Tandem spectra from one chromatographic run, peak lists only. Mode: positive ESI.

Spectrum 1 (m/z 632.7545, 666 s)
90.976; 0.06 | 158.962; 0.13 | 226.949; 0.37 | 362.921; 0.03 | 629.422; 0.08 | 629.758; 0.04 | 630.408; 0.04 | 630.657; 0.04 | 630.906; 0.04 | 632.755; 1.00.

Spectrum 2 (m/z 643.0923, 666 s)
117.089; 0.07 | 313.194; 0.05 | 380.242; 0.06 | 389.246; 0.06 | 409.265; 0.09 | 438.284; 0.07 | 447.283; 0.07 | 467.303; 0.09 | 641.421; 0.28 | 643.094; 1.00.

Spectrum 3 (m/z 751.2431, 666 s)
714.471; 0.12 | 714.717; 0.17 | 714.975; 0.13 | 715.223; 0.12 | 725.480; 0.08 | 730.828; 0.10 | 731.161; 0.09 | 748.464; 0.11 | 749.478; 0.11 | 751.244; 1.00.

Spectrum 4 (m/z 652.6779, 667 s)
632.755; 0.04 | 633.091; 0.04 | 648.437; 0.06 | 648.772; 0.23 | 649.105; 1.00 | 649.440; 0.51 | 649.774; 0.22 | 650.108; 0.04 | 650.190; 0.02 | 652.681; 0.22.

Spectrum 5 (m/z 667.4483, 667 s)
642.758; 0.01 | 643.093; 0.01 | 643.429; 0.01 | 647.433; 0.01 | 648.101; 0.10 | 648.437; 0.10 | 648.772; 0.06 | 649.108; 0.02 | 663.935; 0.01 | 667.449; 1.00.

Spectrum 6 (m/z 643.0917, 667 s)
117.089; 0.04 | 380.240; 0.05 | 389.245; 0.06 | 409.264; 0.05 | 438.282; 0.04 | 447.286; 0.04 | 467.305; 0.06 | 496.326; 0.04 | 641.422; 0.27 | 643.094; 1.00.

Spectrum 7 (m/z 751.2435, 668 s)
714.470; 0.16 | 714.722; 0.18 | 714.974; 0.15 | 715.222; 0.12 | 725.817; 0.09 | 730.823; 0.09 | 731.159; 0.08 | 748.465; 0.07 | 748.716; 0.09 | 751.245; 1.00.

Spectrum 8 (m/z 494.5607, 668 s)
90.976; 0.06 | 158.962; 0.11 | 226.948; 0.05 | 242.278; 0.01 | 270.316; 0.01 | 494.562; 1.00.

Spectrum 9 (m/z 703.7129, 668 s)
226.948; 0.47 | 648.439; 0.12 | 682.125; 0.39 | 682.460; 0.40 | 682.795; 0.23 | 689.204; 0.15 | 689.455; 0.16 | 700.208; 0.13 | 700.456; 0.12 | 703.714; 1.00.

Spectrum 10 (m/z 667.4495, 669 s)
643.093; 0.01 | 648.105; 0.04 | 648.437; 0.04 | 648.772; 0.02 | 649.106; 0.01 | 667.450; 1.00.

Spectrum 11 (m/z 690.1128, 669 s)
648.104; 0.04 | 648.442; 0.05 | 666.779; 0.24 | 667.114; 0.25 | 667.450; 0.85 | 667.786; 1.00 | 668.120; 0.62 | 668.453; 0.32 | 668.787; 0.08 | 678.196; 0.05.

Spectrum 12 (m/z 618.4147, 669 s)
477.981; 0.04 | 540.003; 0.09 | 558.011; 0.04 | 614.753; 0.03 | 615.086; 0.11 | 615.409; 0.03 | 615.912; 0.06 | 616.159; 0.06 | 616.406; 0.05 | 618.416; 1.00.

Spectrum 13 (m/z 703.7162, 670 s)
158.963; 0.08 | 226.949; 0.35 | 682.126; 0.31 | 682.458; 0.33 | 682.795; 0.14 | 689.202; 0.08 | 689.453; 0.08 | 700.460; 0.08 | 701.130; 0.10 | 703.715; 1.00.

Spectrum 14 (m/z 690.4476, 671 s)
666.780; 0.19 | 667.115; 0.21 | 667.450; 0.98 | 667.785; 1.00 | 668.120; 0.62 | 668.453; 0.31 | 668.789; 0.12 | 669.124; 0.03 | 677.944; 0.03 | 678.200; 0.03.

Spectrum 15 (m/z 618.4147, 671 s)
477.984; 0.03 | 540.003; 0.07 | 614.753; 0.05 | 615.078; 0.08 | 615.423; 0.04 | 615.904; 0.05 | 616.157; 0.06 | 616.409; 0.05 | 616.657; 0.03 | 618.414; 1.00.

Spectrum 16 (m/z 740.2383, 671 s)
703.715; 0.10 | 703.966; 0.11 | 716.146; 0.08 | 716.479; 0.07 | 725.727; 0.07 | 725.979; 0.07 | 726.219; 0.07 | 737.462; 0.07 | 738.207; 0.07 | 740.239; 1.00.

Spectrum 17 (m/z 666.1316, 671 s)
226.950; 0.69 | 642.759; 0.54 | 648.106; 1.00 | 648.439; 0.83 | 662.773; 0.58 | 663.107; 0.63 | 663.436; 0.87 | 663.686; 0.92 | 663.933; 0.66 | 664.435; 0.50.

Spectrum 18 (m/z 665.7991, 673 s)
226.949; 1.00 | 467.301; 0.50 | 648.442; 0.58 | 662.445; 0.60 | 662.780; 0.81 | 663.108; 0.71 | 663.437; 0.86 | 663.687; 0.58 | 663.934; 0.77 | 664.191; 0.51.

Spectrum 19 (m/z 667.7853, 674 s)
666.779; 0.08 | 666.941; 0.02 | 667.114; 0.08 | 667.191; 0.03 | 667.451; 0.93 | 667.786; 1.00 | 667.944; 0.01 | 668.120; 0.66.

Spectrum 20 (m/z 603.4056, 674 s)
129.987; 0.01 | 157.122; 0.01 | 158.961; 0.01 | 226.947; 0.01 | 265.961; 0.02 | 584.391; 0.01 | 589.727; 0.01 | 603.406; 1.00.

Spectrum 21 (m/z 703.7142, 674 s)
226.949; 0.26 | 682.124; 0.18 | 682.461; 0.14 | 682.795; 0.08 | 700.802; 0.14 | 701.133; 0.13 | 701.470; 0.22 | 701.805; 0.14 | 702.143; 0.10 | 703.715; 1.00.

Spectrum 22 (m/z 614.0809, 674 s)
226.948; 0.01 | 612.331; 0.01 | 612.399; 0.05 | 614.080; 1.00.

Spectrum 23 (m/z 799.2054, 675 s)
226.947; 0.10 | 765.759; 0.04 | 774.847; 0.04 | 779.521; 0.03 | 788.018; 0.04 | 795.995; 0.05 | 796.245; 0.04 | 796.495; 0.06 | 796.997; 0.04 | 799.205; 1.00.

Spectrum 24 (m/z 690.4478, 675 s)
666.780; 0.05 | 667.116; 0.05 | 667.451; 0.92 | 667.786; 1.00 | 668.120; 0.63 | 668.454; 0.33 | 668.788; 0.12 | 669.126; 0.03 | 686.794; 0.03 | 687.129; 0.03.

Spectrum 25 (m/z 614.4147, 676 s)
226.944; 0.01 | 344.812; 0.01 | 611.900; 0.02 | 612.151; 0.01 | 612.406; 0.08 | 612.656; 0.04 | 612.763; 0.01 | 612.908; 0.06 | 614.417; 1.00.

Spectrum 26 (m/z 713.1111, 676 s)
667.451; 1.00 | 667.786; 0.96 | 668.120; 0.64 | 668.454; 0.28 | 692.709; 0.13 | 692.957; 0.16 | 693.210; 0.16 | 710.806; 0.61 | 711.139; 0.67 | 711.474; 0.42.

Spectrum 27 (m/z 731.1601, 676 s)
226.950; 0.09 | 714.474; 0.17 | 714.724; 0.26 | 714.973; 0.30 | 715.223; 0.18 | 715.471; 0.12 | 728.980; 0.62 | 729.232; 1.00 | 729.482; 0.82 | 731.160; 0.90.

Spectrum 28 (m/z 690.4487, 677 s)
667.115; 0.04 | 667.452; 0.89 | 667.787; 1.00 | 668.121; 0.64 | 668.456; 0.31 | 668.789; 0.11 | 669.127; 0.03 | 686.797; 0.06 | 687.131; 0.06 | 687.464; 0.04.

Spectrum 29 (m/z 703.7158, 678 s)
226.949; 0.25 | 667.449; 0.07 | 682.126; 0.11 | 682.463; 0.08 | 700.806; 0.18 | 701.139; 0.24 | 701.475; 0.40 | 701.808; 0.30 | 702.145; 0.21 | 703.716; 1.00.

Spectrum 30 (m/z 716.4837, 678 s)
667.453; 0.41 | 667.786; 0.82 | 668.119; 0.64 | 668.456; 0.28 | 703.715; 0.31 | 703.969; 0.30 | 714.471; 0.57 | 714.721; 0.89 | 714.972; 0.85 | 716.485; 1.00.

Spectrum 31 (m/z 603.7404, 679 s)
589.724; 0.01 | 603.740; 1.00.

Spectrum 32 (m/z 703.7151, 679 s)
226.950; 0.19 | 667.453; 0.06 | 682.120; 0.07 | 682.460; 0.06 | 700.802; 0.25 | 701.141; 0.29 | 701.474; 0.55 | 701.809; 0.59 | 702.143; 0.32 | 703.716; 1.00.

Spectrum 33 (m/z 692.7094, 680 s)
666.783; 0.02 | 667.115; 0.03 | 667.452; 0.89 | 667.787; 1.00 | 668.121; 0.69 | 668.454; 0.30 | 668.788; 0.10 | 669.118; 0.03 | 692.709; 0.16.

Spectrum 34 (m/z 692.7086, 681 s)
666.782; 0.03 | 667.107; 0.03 | 667.453; 0.86 | 667.787; 1.00 | 668.122; 0.61 | 668.455; 0.28 | 668.789; 0.09 | 669.124; 0.02 | 692.709; 0.28.

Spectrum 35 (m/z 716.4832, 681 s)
667.449; 0.24 | 667.787; 0.35 | 668.120; 0.32 | 703.465; 0.15 | 703.721; 0.21 | 703.966; 0.16 | 714.475; 0.28 | 714.723; 0.47 | 714.972; 0.44 | 716.484; 1.00.

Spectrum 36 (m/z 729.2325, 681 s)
685.432; 1.00 | 686.435; 0.54 | 687.439; 0.13 | 725.820; 0.04 | 726.152; 0.03 | 726.473; 0.03 | 729.233; 0.27.

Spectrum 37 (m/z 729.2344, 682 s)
685.432; 1.00 | 686.436; 0.55 | 687.439; 0.12 | 725.816; 0.03 | 726.149; 0.04 | 726.475; 0.03 | 729.234; 0.29.

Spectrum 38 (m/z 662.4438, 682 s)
380.244; 0.15 | 409.264; 0.16 | 438.285; 0.15 | 439.201; 0.15 | 447.290; 0.15 | 495.263; 0.59 | 551.326; 0.45 | 552.329; 0.15 | 607.389; 0.26 | 662.443; 1.00.

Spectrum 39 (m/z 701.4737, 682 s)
226.950; 0.10 | 666.943; 0.03 | 667.451; 0.05 | 667.791; 0.04 | 668.125; 0.03 | 681.455; 0.03 | 681.946; 0.04 | 682.204; 0.03 | 682.451; 0.05 | 701.475; 1.00.

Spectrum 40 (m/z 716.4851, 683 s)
667.453; 0.12 | 667.786; 0.27 | 668.123; 0.19 | 703.465; 0.10 | 703.719; 0.17 | 703.968; 0.16 | 714.473; 0.20 | 714.725; 0.32 | 714.972; 0.25 | 716.486; 1.00.

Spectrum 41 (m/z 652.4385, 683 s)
87.046; 0.02 | 603.746; 0.04 | 604.076; 0.03 | 633.426; 0.02 | 648.765; 0.03 | 648.919; 0.04 | 649.110; 0.05 | 649.433; 0.07 | 649.680; 0.03 | 652.440; 1.00.

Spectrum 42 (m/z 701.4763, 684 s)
158.962; 0.04 | 226.951; 0.11 | 667.456; 0.05 | 667.783; 0.03 | 681.703; 0.03 | 681.951; 0.05 | 682.199; 0.04 | 699.478; 0.03 | 699.841; 0.02 | 701.475; 1.00.

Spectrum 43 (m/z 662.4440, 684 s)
438.285; 0.15 | 439.202; 0.12 | 447.288; 0.10 | 467.306; 0.12 | 495.264; 0.46 | 496.267; 0.14 | 551.327; 0.34 | 552.327; 0.11 | 607.389; 0.21 | 662.443; 1.00.

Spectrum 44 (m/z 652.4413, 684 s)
603.738; 0.04 | 604.075; 0.03 | 633.427; 0.03 | 634.425; 0.02 | 648.933; 0.04 | 649.112; 0.04 | 649.175; 0.06 | 649.429; 0.08 | 649.685; 0.04 | 652.440; 1.00.

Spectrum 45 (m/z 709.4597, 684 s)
686.129; 0.57 | 686.463; 0.66 | 686.799; 1.00 | 687.135; 0.92 | 687.471; 0.60 | 687.804; 0.30 | 692.461; 0.30 | 692.709; 0.46 | 692.961; 0.31 | 693.212; 0.29.

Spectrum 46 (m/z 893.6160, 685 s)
866.917; 0.07 | 867.254; 0.17 | 867.587; 0.19 | 867.923; 0.10 | 868.257; 0.05 | 868.588; 0.03 | 869.230; 0.01 | 872.561; 0.01 | 890.239; 0.01 | 893.616; 1.00.

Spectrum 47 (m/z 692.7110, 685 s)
666.781; 0.03 | 667.112; 0.03 | 667.454; 0.84 | 667.789; 1.00 | 668.124; 0.60 | 668.458; 0.27 | 668.793; 0.08 | 669.127; 0.02 | 692.711; 0.80.

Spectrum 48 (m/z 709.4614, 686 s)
686.133; 0.41 | 686.466; 0.46 | 686.801; 0.92 | 687.135; 1.00 | 687.469; 0.70 | 687.807; 0.30 | 692.461; 0.22 | 692.713; 0.35 | 692.962; 0.28 | 693.210; 0.19.

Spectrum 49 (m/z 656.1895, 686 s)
380.245; 0.05 | 409.262; 0.05 | 633.773; 0.05 | 637.426; 0.08 | 652.442; 0.16 | 652.776; 0.60 | 653.110; 0.35 | 653.444; 0.14 | 653.778; 0.07 | 656.187; 1.00.

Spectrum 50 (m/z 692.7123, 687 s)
667.115; 0.03 | 667.454; 0.73 | 667.789; 0.80 | 668.123; 0.51 | 668.459; 0.24 | 668.797; 0.07 | 669.126; 0.04 | 689.457; 0.02 | 690.820; 0.02 | 692.712; 1.00.

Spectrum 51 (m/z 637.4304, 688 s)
90.975; 0.06 | 158.963; 0.15 | 226.950; 0.44 | 633.768; 0.09 | 634.099; 0.19 | 634.167; 0.04 | 634.434; 0.17 | 634.767; 0.04 | 635.393; 0.04 | 637.431; 1.00.

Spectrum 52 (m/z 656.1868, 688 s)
633.433; 0.11 | 633.766; 0.11 | 637.435; 0.12 | 637.764; 0.10 | 652.443; 0.13 | 652.776; 0.50 | 652.932; 0.06 | 653.109; 0.38 | 653.445; 0.14 | 656.188; 1.00.

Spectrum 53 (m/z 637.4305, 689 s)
90.977; 0.06 | 158.963; 0.16 | 226.950; 0.34 | 362.924; 0.03 | 633.763; 0.10 | 633.919; 0.03 | 634.101; 0.22 | 634.436; 0.18 | 634.770; 0.04 | 637.432; 1.00.

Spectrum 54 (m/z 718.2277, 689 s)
686.799; 0.07 | 687.135; 0.09 | 703.470; 0.08 | 703.717; 0.15 | 703.970; 0.09 | 715.479; 0.30 | 715.815; 0.36 | 716.151; 0.54 | 716.486; 0.53 | 718.229; 1.00.

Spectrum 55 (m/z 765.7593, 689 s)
226.950; 0.17 | 728.986; 0.19 | 729.235; 0.38 | 729.484; 0.24 | 729.739; 0.16 | 763.490; 0.10 | 763.730; 0.14 | 763.983; 0.11 | 764.234; 0.08 | 765.760; 1.00.

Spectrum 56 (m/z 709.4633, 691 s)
686.130; 0.10 | 686.465; 0.09 | 686.802; 0.80 | 687.137; 1.00 | 687.472; 0.63 | 687.807; 0.31 | 688.140; 0.11 | 692.713; 0.11 | 692.964; 0.12 | 693.214; 0.06.

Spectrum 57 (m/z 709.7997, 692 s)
686.131; 0.07 | 686.467; 0.07 | 686.803; 0.94 | 687.138; 1.00 | 687.473; 0.73 | 687.808; 0.32 | 688.142; 0.13 | 692.713; 0.08 | 692.965; 0.06 | 707.224; 0.08.

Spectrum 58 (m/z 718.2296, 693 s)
226.951; 0.04 | 681.959; 0.04 | 686.805; 0.08 | 687.140; 0.10 | 687.475; 0.06 | 715.481; 0.12 | 715.814; 0.14 | 716.149; 0.14 | 716.487; 0.10 | 718.231; 1.00.

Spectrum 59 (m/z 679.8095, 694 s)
117.090; 0.69 | 380.246; 0.71 | 409.266; 1.00 | 438.288; 0.93 | 438.786; 0.63 | 447.292; 0.78 | 467.312; 0.98 | 496.329; 0.62 | 496.831; 0.57 | 525.351; 0.65.

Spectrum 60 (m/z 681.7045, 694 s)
117.091; 0.08 | 186.123; 0.10 | 380.246; 0.08 | 389.249; 0.07 | 409.267; 0.11 | 438.288; 0.11 | 438.790; 0.07 | 467.307; 0.10 | 496.332; 0.09 | 681.707; 1.00.

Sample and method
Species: Mus musculus
MS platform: impact
Preparation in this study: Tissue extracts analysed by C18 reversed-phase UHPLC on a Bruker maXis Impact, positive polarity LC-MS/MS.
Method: C18 RP-UHPLC positive maXis Impact
Material: vagina
Treatment: Candida colonization
MassIVE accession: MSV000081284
